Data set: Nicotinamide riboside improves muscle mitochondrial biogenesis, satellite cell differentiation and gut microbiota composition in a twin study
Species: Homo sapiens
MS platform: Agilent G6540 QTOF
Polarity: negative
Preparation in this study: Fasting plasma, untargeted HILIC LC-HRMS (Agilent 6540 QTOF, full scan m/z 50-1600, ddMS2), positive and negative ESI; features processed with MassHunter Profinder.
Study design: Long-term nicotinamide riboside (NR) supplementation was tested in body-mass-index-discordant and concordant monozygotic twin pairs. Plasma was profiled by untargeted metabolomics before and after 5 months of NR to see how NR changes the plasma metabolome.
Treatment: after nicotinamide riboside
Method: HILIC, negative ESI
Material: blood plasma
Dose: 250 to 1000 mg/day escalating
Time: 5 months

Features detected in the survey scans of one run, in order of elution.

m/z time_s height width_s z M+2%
394.988 271 9.7e2 5 - -
284.995 271 9.2e2 7 - -
611.002 271 8.7e2 6 - -
572.999 271 1.0e3 15 - -
582.996 271 9.7e2 7 - -
368.990 271 9.2e2 6 - -
546.996 271 8.9e2 7 - -
567.003 271 8.9e2 10 - -
338.992 271 8.5e2 10 - -
505.005 272 1.0e3 7 - -
454.998 272 9.6e2 6 - -
554.998 272 9.3e2 7 - -
608.995 272 9.2e2 7 - -
340.997 272 9.0e2 3 - -
382.995 273 1.3e3 4 - -
502.998 273 1.1e3 14 - -
424.989 273 1.0e3 7 - -
500.996 273 1.0e3 11 - -
606.988 273 9.7e2 3 - -
544.986 273 9.3e2 12 - -
366.992 273 8.6e2 3 - -
710.996 273 8.5e2 2 - -
605.004 273 8.3e2 8 - -
472.993 273 1.0e3 5 - -
716.998 273 8.3e2 6 - -
1268.769 275 1.3e3 9 - -
1540.722 279 8.8e2 8 - -
1472.732 280 8.8e2 9 - -
826.853 280 1.1e3 7 2 -
1404.745 280 1.0e3 9 - -
1234.777 280 9.4e2 9 - -
1166.791 280 9.2e2 6 - -
1098.803 281 1.1e3 6 - -
1030.815 281 1.0e3 12 - -
962.829 281 9.8e2 7 - -
758.866 281 9.8e2 9 - -
1302.762 281 9.0e2 8 - -
894.840 282 1.1e3 7 - -
394.985 282 8.2e2 7 - -
418.997 282 9.1e2 13 - -
470.996 284 8.9e2 4 - -
250.995 284 8.6e2 10 - -
500.999 284 8.3e2 8 - -
264.991 284 1.0e3 8 - -
522.997 285 1.0e3 7 - -
480.996 285 9.7e2 7 - -
453.000 285 9.1e2 10 - -
388.994 285 9.1e2 22 - -
486.996 285 8.7e2 13 - -
400.991 285 8.7e2 9 - -
314.990 286 9.6e2 6 - -
354.989 286 8.9e2 10 - -
797.008 287 9.1e2 7 - -
230.989 287 8.9e2 6 - -
627.001 287 8.2e2 7 - -
332.997 287 9.2e2 10 - -
458.995 287 9.1e2 10 - -
480.992 287 8.7e2 14 - -
607.002 287 8.5e2 9 - -
396.992 288 1.2e3 8 - -
533.005 288 9.9e2 7 - -
436.987 288 8.6e2 8 - -
463.000 288 8.3e2 16 - -
484.995 288 9.1e2 23 - -
657.002 288 9.0e2 21 - -
492.994 288 8.3e2 9 - -
344.987 289 1.2e3 11 - -
488.997 289 1.0e3 12 - -
412.988 290 1.0e3 13 - -
444.982 290 1.1e3 6 - -
312.990 290 8.8e2 6 - -
268.986 291 1.2e3 19 - -
358.998 291 1.1e3 9 - -
394.989 291 1.1e3 14 - -
458.989 291 9.7e2 4 - -
583.000 291 9.3e2 15 - -
382.996 291 9.1e2 12 - -
430.992 291 8.6e2 15 - -
376.990 292 9.7e2 10 - -
618.994 292 8.6e2 11 - -
585.000 293 9.2e2 18 - -
601.004 293 8.7e2 13 - -
523.000 293 8.2e2 9 - -
338.993 293 1.0e3 10 - -
426.991 293 9.4e2 16 - -
186.104 293 8.8e2 20 - -
294.986 294 1.3e3 20 - -
314.994 294 8.2e2 4 - -
422.996 295 1.0e3 12 - -
630.987 295 8.2e2 4 - -
235.007 296 1.1e3 5 - -
418.994 297 9.3e2 8 - -
420.998 297 8.4e2 18 - -
324.988 298 1.1e3 6 - -
230.989 298 8.9e2 9 - -
530.991 298 8.5e2 14 - -
454.993 298 8.5e2 9 - -
440.995 298 9.1e2 24 - -
278.990 298 8.6e2 4 - -
424.996 298 8.2e2 12 - -
314.990 299 1.1e3 18 - -
452.924 299 9.8e2 9 - -
384.994 299 9.6e2 17 - -
316.985 299 9.0e2 16 - -
603.002 299 8.9e2 4 - -
492.996 299 8.4e2 9 - -
494.986 300 1.1e3 6 - -
339.006 300 8.9e2 6 - -
505.004 300 8.7e2 16 - -
304.989 300 8.3e2 7 - -
464.994 301 9.8e2 4 - -
470.998 301 9.7e2 7 - -
508.991 301 9.4e2 17 - -
516.994 301 9.1e2 9 - -
645.000 301 8.8e2 15 - -
416.999 301 8.7e2 9 - -
596.995 301 8.3e2 12 - -
374.993 301 1.1e3 24 - -
250.991 301 9.9e2 7 - -
518.995 301 9.8e2 18 - -
418.997 301 9.5e2 3 - -
520.995 301 9.3e2 37 - -
478.995 301 9.1e2 24 - -
338.987 301 9.1e2 9 - -
455.001 301 8.9e2 12 - -
568.998 301 8.8e2 9 - -
599.002 301 8.7e2 10 - -
632.994 301 8.5e2 4 - -
583.003 301 8.3e2 4 - -
342.991 302 1.1e3 5 - -
424.987 302 1.0e3 10 - -
572.995 302 9.1e2 13 - -
567.006 302 8.7e2 6 - -
536.999 302 8.7e2 13 - -
497.000 302 8.2e2 12 - -
306.998 302 1.2e3 9 - -
566.996 302 9.5e2 32 - -
546.996 302 9.5e2 34 - -
522.998 302 9.2e2 15 - -
338.996 302 9.2e2 6 - -
526.998 302 9.1e2 18 - -
368.993 302 9.1e2 9 - -
274.991 302 8.9e2 4 - -
681.003 302 8.3e2 36 - -
587.004 303 9.4e2 4 - -
615.002 303 8.4e2 32 - -
672.993 303 8.3e2 12 - -
388.993 304 9.7e2 10 - -
600.995 304 9.5e2 18 - -
697.006 305 8.8e2 4 - -
292.986 306 9.5e2 5 - -
426.991 306 9.2e2 17 - -
452.997 306 9.4e2 18 - -
514.998 307 8.3e2 14 - -
306.998 307 8.9e2 4 - -
518.990 307 8.7e2 6 - -
590.993 307 8.7e2 13 - -
526.992 307 8.6e2 6 - -
296.995 308 8.3e2 10 - -
318.989 309 1.0e3 30 - -
334.991 309 8.3e2 7 - -
511.000 309 8.3e2 7 - -
530.995 309 8.2e2 4 - -
318.984 309 1.2e3 7 - -
476.997 309 9.2e2 9 - -
378.994 309 9.1e2 15 - -
907.000 309 8.3e2 5 - -
340.998 310 1.1e3 21 - -
637.002 310 9.8e2 69 - -
598.993 310 9.5e2 5 - -
633.008 310 8.9e2 9 - -
498.999 310 1.1e3 35 - -
394.982 310 1.1e3 4 - -
368.998 310 1.0e3 13 - -
605.002 310 9.7e2 35 - -
617.006 310 9.6e2 5 - -
544.991 310 8.8e2 6 - -
597.003 310 8.6e2 7 - -
540.988 310 8.4e2 4 - -
338.992 311 1.2e3 11 - -
218.989 311 1.2e3 23 - -
402.996 311 1.1e3 18 - -
542.993 311 9.8e2 9 - -
458.989 311 9.5e2 20 - -
583.002 311 9.1e2 7 - -
552.995 311 8.5e2 13 - -
572.995 312 9.3e2 10 - -
328.995 312 8.7e2 6 - -
154.974 312 8.3e2 12 - -
324.993 312 1.1e3 14 - -
420.997 312 1.0e3 17 - -
374.991 313 1.2e3 24 - -
468.994 313 1.2e3 39 - -
464.996 313 1.2e3 12 - -
376.987 313 1.2e3 6 - -
508.993 313 1.1e3 17 - -
534.999 313 9.2e2 28 - -
653.002 313 8.9e2 37 - -
336.993 313 1.2e3 23 - -
775.006 313 1.1e3 9 - -
